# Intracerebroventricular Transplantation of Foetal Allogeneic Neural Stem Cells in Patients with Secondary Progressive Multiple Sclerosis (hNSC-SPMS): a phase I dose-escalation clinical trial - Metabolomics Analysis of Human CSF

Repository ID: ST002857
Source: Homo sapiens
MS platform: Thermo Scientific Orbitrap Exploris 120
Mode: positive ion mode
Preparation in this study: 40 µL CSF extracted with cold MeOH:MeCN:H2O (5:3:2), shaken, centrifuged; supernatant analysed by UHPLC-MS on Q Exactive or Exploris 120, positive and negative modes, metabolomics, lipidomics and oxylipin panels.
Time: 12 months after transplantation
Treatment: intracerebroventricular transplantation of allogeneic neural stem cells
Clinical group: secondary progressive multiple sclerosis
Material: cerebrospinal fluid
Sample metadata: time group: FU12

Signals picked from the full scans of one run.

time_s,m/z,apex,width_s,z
160,247.1666,3.7e5,12,-
160,167.0554,2.4e5,2,-
160,179.0927,1.1e5,2,-
160,361.2222,5.0e4,5,-
160,176.1056,4.5e4,2,-
160,520.1391,3.9e4,2,-
160,651.1040,4.0e5,1,1
160,658.2059,2.8e5,1,1
160,657.1120,2.7e5,1,1
160,644.4949,1.8e5,1,1
160,174.1277,1.6e5,12,1
160,171.1492,7.4e4,11,-
160,725.0994,6.0e4,1,-
160,490.8696,4.7e4,15,-
160,931.2050,4.0e5,4,1
160,340.3575,3.1e5,4,1
160,649.4505,2.7e5,1,1
160,762.1807,1.1e5,5,1
160,935.2028,7.6e4,3,-
160,213.1418,7.4e4,12,-
160,425.3669,7.1e4,2,-
160,430.3892,7.0e4,6,-
160,431.3251,6.5e4,2,-
160,165.1135,4.8e4,3,-
160,102.1279,3.3e5,13,-
160,380.3371,1.9e5,2,-
160,767.1363,1.4e5,2,1
160,158.0964,1.0e5,11,-
160,363.3106,8.2e4,1,-
160,703.8675,5.1e4,4,-
161,548.3011,3.9e5,2,1
161,605.4241,3.1e5,1,-
161,531.2744,3.1e5,1,1
161,576.3323,2.2e5,1,1
161,600.4686,1.6e5,1,-
161,708.1514,1.4e5,1,-
161,710.1489,4.9e4,1,-
161,545.0797,6.1e5,1,1
161,113.0711,5.2e5,1,-
161,427.3031,4.8e5,1,1
161,713.1073,4.5e5,1,1
161,124.0870,3.7e5,1,-
161,424.3634,3.0e5,2,-
161,83.0605,3.0e5,1,-
161,569.2302,1.1e5,1,1
161,540.1242,9.5e4,1,-
161,100.0759,6.8e4,12,-
161,82.0527,4.0e4,3,-
161,763.0841,6.5e5,1,1
161,118.0864,2.1e5,6,-
161,690.1414,1.8e5,1,1
161,691.3140,1.2e5,1,-
161,785.0660,1.1e5,1,-
161,655.1042,1.1e5,1,1
161,717.0792,8.9e4,1,1
161,622.0779,8.8e4,3,-
161,787.0648,5.8e4,1,-
161,561.3976,5.7e5,1,1
161,366.3731,5.3e5,3,1
161,835.1237,3.4e5,2,1
161,917.1530,3.3e5,5,1
161,561.1109,2.4e5,1,1
161,171.9430,1.5e5,1,-
161,696.0969,7.6e4,2,-
161,935.1643,6.6e4,2,1
161,141.9586,5.1e4,8,-
161,355.1526,4.7e4,1,-
161,858.1063,4.7e4,2,-
162,336.1298,7.0e5,2,-
162,313.1138,6.6e5,2,-
162,427.2456,4.5e5,1,1
162,135.0030,4.0e5,2,-
162,322.0777,3.0e5,2,-
162,281.0510,2.9e5,2,-
162,773.0739,2.5e5,1,1
162,316.0920,1.7e5,2,-
162,397.2925,1.5e5,1,-
162,300.0609,1.4e5,2,-
162,337.1287,1.4e5,2,-
162,301.0585,1.4e5,1,-
162,338.1267,1.0e5,2,-
162,314.1127,1.0e5,2,-
162,264.0903,7.3e4,2,-
162,335.0958,7.0e4,2,-
162,789.1184,6.1e4,2,1
162,338.1091,6.1e4,1,-
162,323.0769,5.5e4,2,-
162,697.0755,5.0e4,1,-
162,857.1056,5.0e4,3,-
162,282.0505,4.3e4,2,-
162,115.0731,4.1e4,2,-
162,517.3714,6.4e5,1,1
162,499.1284,1.3e5,1,1
162,341.2663,6.3e5,3,1
162,512.4159,2.0e5,1,-
162,356.0691,5.5e4,2,-
162,357.0670,4.9e4,2,-
163,570.1712,3.8e5,1,1
163,521.1183,1.4e5,1,1
163,745.1545,9.8e4,4,1
